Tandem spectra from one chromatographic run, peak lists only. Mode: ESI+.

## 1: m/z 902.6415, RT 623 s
peak_mz|Abundance
902.6443|100
873.6241|11
874.1284|9
226.9567|5
874.6245|4
900.3107|2
880.6257|2
880.9673|2
899.6457|2
362.9356|2
430.9246|2
899.9865|2
900.6636|1
233.1797|1
899.7287|1
158.9684|1
186.1362|1
745.2031|1

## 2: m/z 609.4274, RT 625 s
peak_mz|Abundance
609.4268|100
226.9571|2
158.9683|1
129.9897|1
590.4134|1
447.3060|1

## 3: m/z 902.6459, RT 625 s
peak_mz|Abundance
902.6436|100
226.9582|3
873.6229|2
874.1223|2
362.9339|1
874.6256|1
447.2994|1
430.9210|1
679.4781|1
899.9771|1
899.6628|1
389.2622|1
186.1282|1
563.3882|1
621.4363|1
880.6260|1
880.9616|1
117.0948|1

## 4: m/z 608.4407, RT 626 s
peak_mz|Abundance
265.9700|100
226.9587|99
158.9695|97
129.9906|95
337.1141|77
389.2628|69
605.4509|68
447.3047|59
331.2166|48
90.9788|47
563.3913|41
197.9801|32
605.3873|30
525.3556|28
313.2103|28

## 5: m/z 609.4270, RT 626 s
peak_mz|Abundance
609.4269|100
447.3037|1
389.2587|1
226.9580|1

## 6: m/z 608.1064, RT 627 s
peak_mz|Abundance
265.9683|100
226.9560|87
129.9913|77
563.3918|51
505.3429|48
389.2607|47
605.4305|43
447.2991|42
158.9672|40
380.2576|28
117.0930|27
337.1155|24
197.9799|22

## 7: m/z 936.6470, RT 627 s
peak_mz|Abundance
903.1457|100
902.6427|98
903.6452|59
904.1513|26
904.6479|8
902.1404|5
226.9592|5

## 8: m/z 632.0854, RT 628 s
peak_mz|Abundance
609.7606|100
609.4280|74
610.0948|53
226.9568|51
158.9687|26
610.4301|17
90.9795|7
608.7520|5

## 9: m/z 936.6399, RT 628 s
peak_mz|Abundance
903.1443|100
902.6452|95
903.6478|59
904.1482|28
904.6483|8
226.9570|5

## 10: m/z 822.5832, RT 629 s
peak_mz|Abundance
822.5868|100
803.2342|13
802.8994|9
803.5770|6
226.9573|4
216.9275|3
804.2477|3
612.9253|2
467.3239|2
744.8604|2
819.5823|2
803.9078|2
804.5714|2
158.9645|1
745.2057|1
795.5520|1
362.9395|1
819.3378|1

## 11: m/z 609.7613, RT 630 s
peak_mz|Abundance
609.7609|100
447.3036|1
389.2621|1

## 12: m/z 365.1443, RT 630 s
peak_mz|Abundance
365.1446|100
90.9786|46
158.9684|42
226.9561|12
105.0362|4
243.1064|4

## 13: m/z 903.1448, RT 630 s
peak_mz|Abundance
903.1458|100
901.6355|2
621.4319|1
563.3850|1
679.4763|1

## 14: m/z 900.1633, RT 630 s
peak_mz|Abundance
563.3898|100
226.9573|98
621.4358|81
679.4743|78
795.5589|65
505.3480|63
447.3064|61
737.5201|52
215.1500|50
117.0930|48
389.2603|48
186.1296|42
175.1365|39
157.1254|34
853.6005|34
233.1809|33
564.3920|28
157.1103|28

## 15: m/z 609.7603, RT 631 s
peak_mz|Abundance
609.7607|100
563.3893|1

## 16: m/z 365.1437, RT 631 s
peak_mz|Abundance
365.1446|100
90.9786|59
158.9683|42
226.9551|17
363.2187|6
105.0335|5
243.1010|4

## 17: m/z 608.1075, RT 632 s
peak_mz|Abundance
226.9577|100
265.9675|90
505.3448|89
389.2573|89
447.3040|67
563.3901|60
409.2750|60
129.9915|58
438.2986|42
158.9689|38
467.3210|35
438.7909|33
604.8902|32
371.2494|31

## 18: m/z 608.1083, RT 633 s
peak_mz|Abundance
226.9568|100
265.9687|82
447.3055|81
505.3477|63
129.9910|62
563.3872|62
380.2534|57
389.2611|55
158.9668|48
438.3009|39
409.2755|38
496.3382|36
605.4377|35
197.9801|31

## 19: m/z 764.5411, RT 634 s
peak_mz|Abundance
764.5413|100
745.1959|72
744.8606|61
745.5309|38
745.8656|20
226.9571|16
746.1967|7
216.9261|6
158.9693|4
218.9254|3
746.5331|3

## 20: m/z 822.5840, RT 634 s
peak_mz|Abundance
822.5859|100
226.9562|5
803.2369|5
803.5709|4
216.9289|4
802.9026|3
819.5925|2
819.0823|2
764.8800|2
764.5438|1
820.6996|1
158.9674|1
804.8185|1
265.9646|1
496.3340|1
745.1960|1
758.5472|1
438.3023|1

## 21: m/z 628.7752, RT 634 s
peak_mz|Abundance
609.4271|100
628.7740|96
609.7611|58
610.0961|32
226.9569|15
610.4302|12
317.1781|9
158.9657|9
218.9270|6
610.7662|4

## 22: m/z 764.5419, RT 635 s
peak_mz|Abundance
764.5435|100
745.1959|63
744.8605|54
745.5292|32
745.8647|24
226.9567|15
746.1966|4
216.9292|4
158.9679|4

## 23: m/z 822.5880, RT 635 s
peak_mz|Abundance
822.5864|100
803.2440|4
802.9032|4
803.5705|3
226.9572|3
158.9673|2
764.5438|2
525.3608|2
438.2989|2
467.3276|1
803.9060|1
819.8301|1
554.3953|1
216.9279|1
804.2649|1
820.5831|1
808.0309|1
583.9150|1

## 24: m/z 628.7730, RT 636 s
peak_mz|Abundance
628.7732|100
609.4228|17
609.7588|16
610.0919|8
226.9565|6
158.9676|4
90.9797|3
218.9234|2
610.4288|2
317.1801|2
409.2736|1
625.5178|1
610.7685|1
621.4371|1
337.1054|1
625.9472|1
240.9198|1
409.7729|1

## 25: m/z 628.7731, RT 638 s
peak_mz|Abundance
628.7733|100
609.4254|4
609.7596|4
226.9563|2
610.0886|2
218.9254|1
158.9693|1
317.1768|1
409.2791|1
625.5127|1
610.4357|1

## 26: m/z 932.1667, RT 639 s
peak_mz|Abundance
932.1649|100
902.6431|8
930.6561|8
903.1484|6
226.9572|2
903.6525|2
679.4754|1
904.1530|1
265.9708|1
430.9126|1
912.6502|1
854.6004|1
930.1802|1
505.3458|1
389.2604|1

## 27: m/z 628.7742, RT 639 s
peak_mz|Abundance
628.7736|100
226.9568|1
609.4241|1
609.7606|1
317.1785|1

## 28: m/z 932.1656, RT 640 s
peak_mz|Abundance
932.1660|100
930.6535|4
903.1401|2
226.9565|2
902.6468|2
447.3009|1
903.6490|1
679.4740|1
621.4280|1
175.1360|1
853.6007|1
117.0941|1

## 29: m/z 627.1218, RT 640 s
peak_mz|Abundance
226.9561|100
216.9282|65
158.9670|45
447.2997|32
505.3472|20
409.2787|20
621.4310|18
389.2593|18
317.1830|17
563.3888|17
380.2527|16
625.5156|16
218.9218|15
438.3070|14
175.1373|13
352.9059|13
496.3410|12
525.3648|12

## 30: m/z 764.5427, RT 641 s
peak_mz|Abundance
764.5432|100
745.1946|10
745.5293|9
744.8636|9
226.9572|5
745.8633|2
216.9275|2
158.9683|2
496.3410|2
218.9263|1
467.3187|1
761.5401|1
438.3012|1
409.2789|1
583.4068|1
746.1957|1
389.2574|1
505.3467|1

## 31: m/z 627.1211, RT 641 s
peak_mz|Abundance
226.9578|100
216.9272|79
158.9682|61
447.3004|47
409.2773|37
505.3413|33
389.2608|31
438.3005|31
467.3167|30
563.3859|30
317.1788|28
409.7803|26
621.4295|26
90.9801|22
371.2483|21
117.0948|20
380.2502|19
467.8159|18

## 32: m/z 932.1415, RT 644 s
peak_mz|Abundance
932.1427|100
930.6361|2
563.3725|1
621.4207|1
795.5350|1
679.4571|1
117.0891|1

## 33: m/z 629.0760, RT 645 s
peak_mz|Abundance
629.0756|100
447.2781|1

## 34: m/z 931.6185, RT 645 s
peak_mz|Abundance
931.6162|100
621.3999|1
737.4772|1
679.4388|1
795.5165|1
447.2788|1

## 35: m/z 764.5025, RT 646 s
peak_mz|Abundance
764.5033|100
745.1548|3
226.9452|3
744.8163|2
745.4926|1
216.9165|1
438.2786|1
380.2327|1
496.3181|1
525.3357|1
438.7741|1
467.2857|1
90.9736|1
409.2556|1

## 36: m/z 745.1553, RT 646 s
peak_mz|Abundance
745.1552|100
226.9444|13
265.9554|9
158.9607|5
216.9184|3
742.4969|3
743.4974|3
741.4907|3
629.0758|2
628.7483|2
741.9774|2
129.9836|2
621.3907|2
709.3631|2
743.5604|2
337.0957|1
197.9705|1
724.7242|1

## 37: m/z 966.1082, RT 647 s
peak_mz|Abundance
931.6152|100
932.1161|89
932.6164|51
933.1179|21
933.6281|8
226.9462|7
420.8724|4

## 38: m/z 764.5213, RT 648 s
peak_mz|Abundance
764.5214|100
226.9505|3
744.8405|2
745.1725|1
216.9207|1
745.5145|1
158.9623|1
380.2427|1
409.2682|1
525.3445|1
438.2788|1
496.8287|1
496.3267|1
467.8099|1
438.7863|1
505.3307|1

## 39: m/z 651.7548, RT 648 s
peak_mz|Abundance
337.1026|100
629.0906|56
628.7560|53
629.4246|34
629.7604|18
338.1050|17
648.4387|13
648.7747|12
649.1052|5
630.0955|5
648.1013|5
226.9509|4

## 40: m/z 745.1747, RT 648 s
peak_mz|Abundance
745.1730|100
265.9600|16
226.9475|14
158.9625|8
129.9857|5
743.4958|4
216.9231|4
266.9611|3
743.5757|3
90.9732|3
629.0867|2
268.9588|2
709.3679|2
341.0607|2
741.5103|2
333.9442|2
409.2639|2

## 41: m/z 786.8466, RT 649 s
peak_mz|Abundance
764.5215|100
764.1849|87
764.8561|86
765.1904|48
765.5309|15
226.9497|12
765.8559|6
243.9425|4
783.5294|4

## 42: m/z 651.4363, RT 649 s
peak_mz|Abundance
337.1113|100
629.1073|65
628.7716|56
648.4548|41
629.4392|40
648.1202|31
648.7903|25
338.1143|22
629.7756|19
649.1246|10
630.1116|6
649.4570|5
226.9543|5

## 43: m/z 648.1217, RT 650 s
peak_mz|Abundance
337.1108|100
629.1072|49
628.7712|41
648.1183|38
629.4404|24
338.1147|15
629.7756|10

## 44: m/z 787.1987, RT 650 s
peak_mz|Abundance
764.5419|100
764.2068|92
764.8743|76
765.2074|40
765.5409|19
226.9555|12
765.8742|4
785.5529|4

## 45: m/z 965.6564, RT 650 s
peak_mz|Abundance
932.1606|100
931.6610|100
932.6628|70
933.1690|32
961.6854|17
226.9563|16
933.6702|8
962.1848|7
420.8930|6
362.9338|5
422.8908|5

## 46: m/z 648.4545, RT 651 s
peak_mz|Abundance
337.1109|100
648.4553|74
628.7712|40
629.1077|36
629.4433|21
338.1146|16
629.7783|7

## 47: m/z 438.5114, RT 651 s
peak_mz|Abundance
438.5110|100
129.9897|4

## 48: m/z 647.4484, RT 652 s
peak_mz|Abundance
337.1121|100
628.7719|34
629.1075|30
647.4481|24
629.4427|13
338.1153|11
226.9573|4
629.7714|4

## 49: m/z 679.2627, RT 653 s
peak_mz|Abundance
365.1431|100
337.1105|49
366.1466|24
338.1139|15
226.9555|6

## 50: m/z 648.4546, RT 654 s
peak_mz|Abundance
648.4540|100
337.1111|27
338.1146|4
628.7732|3
629.1063|3
629.4399|2

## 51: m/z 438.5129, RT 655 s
peak_mz|Abundance
438.5104|100
71.0875|2

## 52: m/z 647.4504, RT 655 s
peak_mz|Abundance
337.1103|100
647.4477|39
338.1132|13
629.1030|7
628.7707|7
226.9541|5
389.2556|5
621.4340|4

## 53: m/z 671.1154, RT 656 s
peak_mz|Abundance
648.4546|100
648.1179|92
648.7876|68
649.1240|29
649.4581|11
226.9561|10
265.9677|8
647.4539|7
647.7838|5

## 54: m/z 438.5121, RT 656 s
peak_mz|Abundance
438.5109|100
438.4448|5
437.2449|3

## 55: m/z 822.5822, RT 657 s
peak_mz|Abundance
822.5839|100
226.9565|3
764.2097|3
764.5385|3
764.8771|2
467.3152|1
554.3789|1
380.2543|1
819.3221|1
819.5847|1
265.9664|1
819.0775|1
409.2770|1
438.2927|1
216.9260|1
496.8412|1
438.7951|1
819.8125|1

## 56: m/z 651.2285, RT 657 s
peak_mz|Abundance
648.4538|100
648.1190|87
648.7881|66
649.1227|31
337.1112|12
649.4575|11

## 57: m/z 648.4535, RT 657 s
peak_mz|Abundance
648.4539|100
337.1107|10
338.1124|1
447.3011|1

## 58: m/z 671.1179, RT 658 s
peak_mz|Abundance
648.4530|100
648.1191|86
648.7888|73
649.1230|32
649.4575|14
226.9559|5
265.9669|5

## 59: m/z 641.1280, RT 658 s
peak_mz|Abundance
638.4413|100
638.7756|83
638.1035|81
467.3189|34
447.2986|30
409.2769|30
380.2555|28
389.2575|26
438.2970|24
226.9554|24
639.1064|22
496.3389|20
639.4336|20
638.9606|20
265.9682|18
337.1111|18
438.7966|16
380.7541|15

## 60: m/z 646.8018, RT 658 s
peak_mz|Abundance
337.1111|100
389.2569|9
409.2720|8
226.9562|7
447.3004|7
467.3145|7
505.3451|7
621.4284|6
496.3401|6
438.2947|6
563.3828|6
380.2555|6
338.1122|6
438.7951|5

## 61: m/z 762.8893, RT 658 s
peak_mz|Abundance
226.9559|100
216.9280|40
409.2784|33
554.3837|32
380.2517|32
737.5109|29
352.9034|28
438.2945|27
420.8933|25
759.5294|25
158.9660|24
467.3199|24
525.3629|23
447.3029|20
186.1290|20
612.4186|20
583.3993|20
496.8402|19

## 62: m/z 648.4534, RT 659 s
peak_mz|Abundance
648.4534|100
337.1100|8
338.1137|1

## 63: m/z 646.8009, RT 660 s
peak_mz|Abundance
337.1110|100
505.3446|10
563.3853|10
447.2980|9
467.3172|8
621.4269|8
438.2934|8
338.1123|7
389.2557|7
331.2143|7
226.9531|6
496.3336|5
438.7940|5
380.2527|4

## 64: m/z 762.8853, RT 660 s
peak_mz|Abundance
226.9551|100
216.9269|50
496.3419|36
438.2935|32
467.3153|31
554.3788|26
496.8405|26
158.9682|25
737.5049|22
505.3403|20
447.2992|20
679.4656|20
380.2523|20
352.9033|19
563.3889|19
409.2768|19
525.3571|18
389.2572|18

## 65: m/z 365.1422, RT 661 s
peak_mz|Abundance
365.1432|100
90.9786|78
158.9662|47
226.9566|16
243.1049|7
105.0347|5
363.2126|4

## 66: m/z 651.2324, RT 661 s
peak_mz|Abundance
648.4532|100
648.1189|87
648.7878|66
649.1222|31
649.4568|11
337.1109|6

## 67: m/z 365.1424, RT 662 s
peak_mz|Abundance
365.1420|100
90.9777|90
158.9668|43
226.9553|15
243.1048|8
363.2206|4

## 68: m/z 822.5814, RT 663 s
peak_mz|Abundance
822.5826|100
226.9549|4
764.2112|3
764.5449|3
764.8757|2
409.2755|2
496.3438|1
467.3160|1
216.9265|1
765.2083|1
265.9684|1
819.3179|1
447.2967|1
362.9321|1
158.9667|1
819.5952|1
820.7643|1
554.3829|1

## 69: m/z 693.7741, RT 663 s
peak_mz|Abundance
648.1180|100
648.4531|99
648.7869|80
691.8096|53
226.9548|52
691.4752|41
692.1459|36
216.9256|35
649.1219|31
158.9655|22
90.9784|16
352.9031|14
649.4493|12
667.8112|8
218.9229|6
667.4631|6
668.1315|6
420.8922|5

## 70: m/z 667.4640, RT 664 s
peak_mz|Abundance
648.1203|100
648.4529|93
648.7886|51
649.1244|20
667.4647|19
226.9539|6
649.4557|5
664.4735|4

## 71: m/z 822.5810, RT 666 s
peak_mz|Abundance
822.5821|100
764.5420|3
764.2065|2
764.8700|2
226.9527|2
765.2032|1
496.3318|1
554.3862|1
467.3239|1
409.2736|1
819.0787|1
352.9035|1
820.5763|1
819.5588|1
612.4208|1
786.5586|1
795.5505|1
216.9267|1

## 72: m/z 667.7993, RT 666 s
peak_mz|Abundance
648.4532|100
648.1182|96
667.8000|65
648.7868|49
649.1203|21
226.9546|10
649.4597|8
666.2075|4

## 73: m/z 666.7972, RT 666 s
peak_mz|Abundance
648.1198|100
648.4525|100
648.7881|51
666.7980|22
649.1208|16
663.4738|14
226.9540|11
664.4732|10
158.9682|7
309.2835|5

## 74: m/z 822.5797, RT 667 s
peak_mz|Abundance
822.5814|100
226.9547|4
764.5352|2
764.2014|2
764.8687|1
820.6375|1
186.1282|1
467.3112|1
158.9664|1
765.2062|1
438.2976|1
313.2084|1
819.8293|1
820.9618|1
380.2486|1
216.9233|1
525.3533|1
352.9048|1

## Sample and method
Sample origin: Homo sapiens
Acquired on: impact
Material: Urine
Method: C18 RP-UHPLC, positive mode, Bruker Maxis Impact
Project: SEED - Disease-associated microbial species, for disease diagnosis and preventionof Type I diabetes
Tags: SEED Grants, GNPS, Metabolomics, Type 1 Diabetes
